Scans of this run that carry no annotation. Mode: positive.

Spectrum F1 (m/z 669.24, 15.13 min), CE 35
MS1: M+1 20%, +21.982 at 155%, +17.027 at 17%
strong (>30%): 571.387 556.555 525.135 518.113 507.255 367.101 330.176
medium (5-30%): 625.445 607.081 578.956 500.265 420.398 323.216
weak (<5%): 248.996

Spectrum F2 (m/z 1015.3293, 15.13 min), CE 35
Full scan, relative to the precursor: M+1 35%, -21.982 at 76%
strong (>30%): 854.430 853.545 834.372 692.395 691.434
medium (5-30%): 833.397 774.594 752.273 672.450 671.666 530.208 529.348 510.427 509.074 367.764
weak (<5%): 693.188

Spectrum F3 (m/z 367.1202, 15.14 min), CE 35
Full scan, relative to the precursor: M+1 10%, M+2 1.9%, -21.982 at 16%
strong (>30%): 204.967
medium (5-30%): 206.127

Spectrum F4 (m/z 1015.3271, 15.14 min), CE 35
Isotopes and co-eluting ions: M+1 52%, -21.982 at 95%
strong (>30%): 854.363 853.406 834.427 691.417
medium (5-30%): 855.010 833.371 692.417 672.208 671.148 530.554 529.478 510.271 509.133
weak (<5%): 835.370

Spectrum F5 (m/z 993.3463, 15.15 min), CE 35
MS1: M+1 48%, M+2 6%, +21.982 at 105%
strong (>30%): 927.958 690.974 650.142 506.431
medium (5-30%): 842.911 829.338

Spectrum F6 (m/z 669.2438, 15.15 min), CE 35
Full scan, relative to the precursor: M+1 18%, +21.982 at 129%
strong (>30%): 652.089 651.105 571.263 565.999 518.060 507.220 420.024 330.342
medium (5-30%): 642.632 633.036 625.279 615.913 608.709 606.749 594.747 589.639 550.561 543.108 500.142 459.194 346.204 344.745 340.757
weak (<5%): 325.279

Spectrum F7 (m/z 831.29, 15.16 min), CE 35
strong (>30%): 487.152
medium (5-30%): 781.059 683.857 669.235 655.252 366.993
weak (<5%): 484.764

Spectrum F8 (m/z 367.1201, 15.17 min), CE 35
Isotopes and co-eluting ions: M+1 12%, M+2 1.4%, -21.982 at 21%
strong (>30%): 205.004

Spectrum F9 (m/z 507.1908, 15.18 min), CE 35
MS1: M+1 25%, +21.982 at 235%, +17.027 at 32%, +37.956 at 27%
strong (>30%): 344.777 182.959
medium (5-30%): 497.744 495.335 489.793 468.918 457.709 438.929 427.078 417.686 416.950 411.021 377.992 377.187 369.411 358.977 324.891 204.814 165.073 152.117
weak (<5%): 444.802 428.782 419.428 360.358 346.194

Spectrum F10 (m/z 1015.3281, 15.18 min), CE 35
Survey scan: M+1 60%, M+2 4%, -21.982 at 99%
strong (>30%): 854.473 853.343 834.439 692.457
medium (5-30%): 833.349 691.523 672.278 671.218 530.251 529.139

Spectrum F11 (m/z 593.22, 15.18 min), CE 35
strong (>30%): 367.289 249.126
medium (5-30%): 575.217 574.418 573.348 571.111 557.051 519.657 503.001 495.043 460.894 430.913 410.924
weak (<5%): 576.510 495.690

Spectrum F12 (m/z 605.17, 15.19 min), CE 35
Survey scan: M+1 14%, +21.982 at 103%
strong (>30%): 588.303 587.202 568.965 567.302 529.423 506.727 483.266 477.986 469.281 423.374 362.346 288.999 260.886 242.809 183.138
medium (5-30%): 586.534 560.620 545.321 531.508 500.333 489.526 472.373 442.934 428.975 422.496 405.392 378.429 343.277

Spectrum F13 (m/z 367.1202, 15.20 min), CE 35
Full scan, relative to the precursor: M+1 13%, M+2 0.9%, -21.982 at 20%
strong (>30%): 205.064

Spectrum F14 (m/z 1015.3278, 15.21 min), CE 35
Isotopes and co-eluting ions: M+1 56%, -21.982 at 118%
strong (>30%): 853.365 833.340 691.253
medium (5-30%): 834.416 671.338 529.293 509.307

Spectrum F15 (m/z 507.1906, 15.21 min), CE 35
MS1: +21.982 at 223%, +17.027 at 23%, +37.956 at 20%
strong (>30%): 471.154 344.982 182.951
medium (5-30%): 498.554 487.080 476.537 469.259 465.862 463.329 415.387 401.349 382.781 371.431 325.174
weak (<5%): 358.047 147.017

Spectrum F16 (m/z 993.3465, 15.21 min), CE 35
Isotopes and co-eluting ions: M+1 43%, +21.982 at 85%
strong (>30%): 896.116 822.747 649.331
medium (5-30%): 989.718 976.241 949.490 948.371 934.148 843.068 825.096 697.389

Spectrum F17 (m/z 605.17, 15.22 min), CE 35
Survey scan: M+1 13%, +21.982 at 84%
strong (>30%): 587.205 529.034 506.938 483.987 425.287 422.942 369.172 343.111 260.832
medium (5-30%): 566.636 547.440 517.254 499.525 485.952 443.182

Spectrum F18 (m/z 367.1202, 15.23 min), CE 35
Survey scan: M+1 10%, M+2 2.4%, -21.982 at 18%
strong (>30%): 205.121

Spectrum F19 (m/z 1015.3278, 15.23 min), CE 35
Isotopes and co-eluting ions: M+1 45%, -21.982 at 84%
strong (>30%): 853.345 833.338 691.318
medium (5-30%): 854.343 671.453 529.334 509.229

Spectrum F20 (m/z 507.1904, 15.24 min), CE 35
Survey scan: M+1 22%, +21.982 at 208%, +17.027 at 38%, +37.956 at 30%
strong (>30%): 489.098 470.842 409.109 344.982 183.109
medium (5-30%): 497.454 490.362 484.528 468.790 463.457 457.665 433.651 403.465 401.328 390.169 389.185 387.178 377.898 367.263 365.139 360.097 333.371 330.784 330.117 325.288 312.843 280.279 165.000

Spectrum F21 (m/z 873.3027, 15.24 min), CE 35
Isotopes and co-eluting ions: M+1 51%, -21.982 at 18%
strong (>30%): 837.057 834.979 809.073 743.478 529.323 437.934 367.237
medium (5-30%): 771.825 758.712 411.716

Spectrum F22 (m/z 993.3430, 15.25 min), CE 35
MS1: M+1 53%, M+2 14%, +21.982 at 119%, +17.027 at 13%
strong (>30%): 977.640 828.873 460.296

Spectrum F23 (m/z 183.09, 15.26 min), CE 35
strong (>30%): 164.940
medium (5-30%): 128.957

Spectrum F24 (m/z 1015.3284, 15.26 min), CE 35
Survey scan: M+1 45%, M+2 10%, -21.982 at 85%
strong (>30%): 853.425 833.469 691.355 671.287
medium (5-30%): 854.338 692.435 529.239 509.255

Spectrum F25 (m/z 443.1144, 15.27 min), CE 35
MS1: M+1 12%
strong (>30%): 367.264 344.768
medium (5-30%): 425.376 422.181 406.914 397.321 385.157 383.205 348.057 336.818 280.982 261.041 183.017
weak (<5%): 224.764

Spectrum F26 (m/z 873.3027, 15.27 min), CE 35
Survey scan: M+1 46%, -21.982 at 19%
strong (>30%): 767.759 619.364 528.957 506.418 430.976 339.827

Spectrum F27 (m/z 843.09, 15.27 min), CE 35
strong (>30%): 825.631 811.259 671.334 670.439 616.534 599.307 499.044

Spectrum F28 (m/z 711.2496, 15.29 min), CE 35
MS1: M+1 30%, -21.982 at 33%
strong (>30%): 367.081
weak (<5%): 389.400

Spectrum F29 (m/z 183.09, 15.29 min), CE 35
strong (>30%): 164.866 146.909
medium (5-30%): 128.991

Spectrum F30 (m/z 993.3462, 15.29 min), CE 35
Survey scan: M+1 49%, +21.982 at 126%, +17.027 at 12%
strong (>30%): 963.927 330.235

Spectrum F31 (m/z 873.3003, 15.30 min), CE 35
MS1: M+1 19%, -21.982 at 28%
strong (>30%): 529.348

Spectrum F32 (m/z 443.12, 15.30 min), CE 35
strong (>30%): 383.141 367.225
medium (5-30%): 424.150 397.003 385.104 369.152 362.140 345.370 337.172 305.736 280.982 260.925 182.862

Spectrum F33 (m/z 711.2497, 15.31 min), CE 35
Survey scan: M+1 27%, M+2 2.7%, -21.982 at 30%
strong (>30%): 367.176
weak (<5%): 613.367

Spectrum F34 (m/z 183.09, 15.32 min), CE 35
strong (>30%): 164.917 146.893
medium (5-30%): 128.955
weak (<5%): 141.865

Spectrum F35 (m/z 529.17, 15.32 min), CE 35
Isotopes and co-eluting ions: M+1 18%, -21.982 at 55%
strong (>30%): 367.173 347.148
medium (5-30%): 368.178 204.985

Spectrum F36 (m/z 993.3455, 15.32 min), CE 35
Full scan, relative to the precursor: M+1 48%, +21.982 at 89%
strong (>30%): 871.701 648.883

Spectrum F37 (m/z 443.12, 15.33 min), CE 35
strong (>30%): 367.174 344.826
medium (5-30%): 426.260 425.149 424.059 410.679 407.128 397.080 385.247 383.249 369.241 281.055 260.966 183.018
weak (<5%): 405.148 336.895 242.810

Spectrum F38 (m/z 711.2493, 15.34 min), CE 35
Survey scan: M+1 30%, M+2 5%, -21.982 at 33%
strong (>30%): 367.233
medium (5-30%): 448.536
weak (<5%): 302.214

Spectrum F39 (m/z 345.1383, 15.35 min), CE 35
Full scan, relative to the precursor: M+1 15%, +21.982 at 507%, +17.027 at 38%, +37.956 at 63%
strong (>30%): 183.012
medium (5-30%): 335.953 327.168 196.981 164.833 147.058

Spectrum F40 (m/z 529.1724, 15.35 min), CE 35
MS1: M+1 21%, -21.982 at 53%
strong (>30%): 367.147 347.131
medium (5-30%): 368.181 205.018

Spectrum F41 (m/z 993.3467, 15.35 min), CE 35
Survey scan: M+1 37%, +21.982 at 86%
strong (>30%): 975.556 933.637 802.520 672.536 651.189 649.018 531.463
medium (5-30%): 935.361 530.240 326.308

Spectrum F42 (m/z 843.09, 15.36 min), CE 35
strong (>30%): 744.313 727.736 696.024 666.154 498.793 497.169
medium (5-30%): 812.171 806.380 709.406

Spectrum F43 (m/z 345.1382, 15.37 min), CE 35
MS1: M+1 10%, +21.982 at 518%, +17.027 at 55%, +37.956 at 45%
strong (>30%): 182.980
medium (5-30%): 164.905
weak (<5%): 146.994

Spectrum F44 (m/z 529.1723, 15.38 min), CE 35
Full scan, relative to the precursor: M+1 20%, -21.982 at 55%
strong (>30%): 367.217 347.124
medium (5-30%): 368.267 205.017

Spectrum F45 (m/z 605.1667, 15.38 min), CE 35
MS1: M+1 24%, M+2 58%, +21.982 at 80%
strong (>30%): 587.116 569.011 567.411 529.271 506.747 499.460 468.991 443.209 425.456 362.346 260.960 242.972 182.985
medium (5-30%): 578.482 569.901 566.667 559.339 547.397 545.897 545.254 533.374 515.012 500.162 423.193 389.273 367.330 345.387 343.071

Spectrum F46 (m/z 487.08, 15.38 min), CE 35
strong (>30%): 367.197
medium (5-30%): 305.050

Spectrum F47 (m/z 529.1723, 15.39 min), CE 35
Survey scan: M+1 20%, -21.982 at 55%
strong (>30%): 367.284 347.224
medium (5-30%): 368.291 348.200 205.025
weak (<5%): 511.759

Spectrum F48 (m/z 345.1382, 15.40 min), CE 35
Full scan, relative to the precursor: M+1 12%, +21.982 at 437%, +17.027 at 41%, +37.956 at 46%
strong (>30%): 182.958
medium (5-30%): 327.020 146.990

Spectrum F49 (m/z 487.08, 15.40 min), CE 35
strong (>30%): 367.254
medium (5-30%): 305.107

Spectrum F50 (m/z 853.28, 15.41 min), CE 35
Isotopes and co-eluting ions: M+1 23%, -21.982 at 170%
strong (>30%): 691.352
medium (5-30%): 692.361 672.285 671.273 529.374 509.209 367.070

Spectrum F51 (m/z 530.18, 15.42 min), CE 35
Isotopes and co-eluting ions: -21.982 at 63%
strong (>30%): 367.189 347.107
medium (5-30%): 368.148 205.133

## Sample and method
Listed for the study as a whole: food metagenome, blank sample
MS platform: LTQ-FT (Thermo Fisher Scientific)
This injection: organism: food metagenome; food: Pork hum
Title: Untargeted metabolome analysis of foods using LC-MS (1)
